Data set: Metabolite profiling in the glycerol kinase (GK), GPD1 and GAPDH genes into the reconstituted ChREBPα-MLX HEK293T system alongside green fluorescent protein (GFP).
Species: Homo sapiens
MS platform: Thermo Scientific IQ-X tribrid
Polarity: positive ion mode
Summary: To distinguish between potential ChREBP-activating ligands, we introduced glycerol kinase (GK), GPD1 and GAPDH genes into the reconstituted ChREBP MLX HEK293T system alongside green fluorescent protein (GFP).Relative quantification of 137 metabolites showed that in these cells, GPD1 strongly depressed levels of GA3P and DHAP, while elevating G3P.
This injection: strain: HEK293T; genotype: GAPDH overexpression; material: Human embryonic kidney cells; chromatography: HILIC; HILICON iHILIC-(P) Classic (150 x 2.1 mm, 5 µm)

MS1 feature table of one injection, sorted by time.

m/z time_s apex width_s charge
414.272 422 6.2e4 8 -
269.081 422 5.6e4 6 -
179.038 422 5.3e4 6 -
75.057 422 4.0e4 8 -
120.089 422 3.3e4 11 -
130.086 424 4.0e5 8 -
148.097 424 3.9e5 8 -
196.064 424 3.5e5 8 -
193.064 424 3.1e5 8 -
265.031 424 2.6e5 11 1
194.085 424 2.4e5 32 -
171.077 424 2.3e5 9 -
241.130 424 1.9e5 8 -
596.217 424 1.8e5 8 1
368.157 424 1.6e5 14 1
342.167 424 1.5e5 14 -
422.107 424 1.4e5 9 1
782.595 424 1.3e5 8 -
276.119 424 1.0e5 8 -
290.064 424 1.0e5 6 -
782.395 424 9.6e4 9 -
190.083 424 8.8e4 8 -
458.225 424 8.1e4 9 -
382.173 424 7.8e4 9 -
204.087 424 6.8e4 20 -
198.088 424 5.8e4 9 -
977.741 424 5.7e4 11 -
173.056 424 5.7e4 6 -
346.162 424 5.0e4 11 -
782.796 424 5.0e4 8 -
384.151 424 4.9e4 8 -
204.123 425 4.3e5 12 1
219.027 425 2.6e5 12 -
258.110 425 2.2e5 8 -
206.049 425 1.8e5 8 -
249.037 425 1.7e5 6 -
233.064 425 1.4e5 6 -
228.087 425 6.7e4 12 -
189.101 425 6.5e4 8 -
359.230 425 5.8e4 8 -
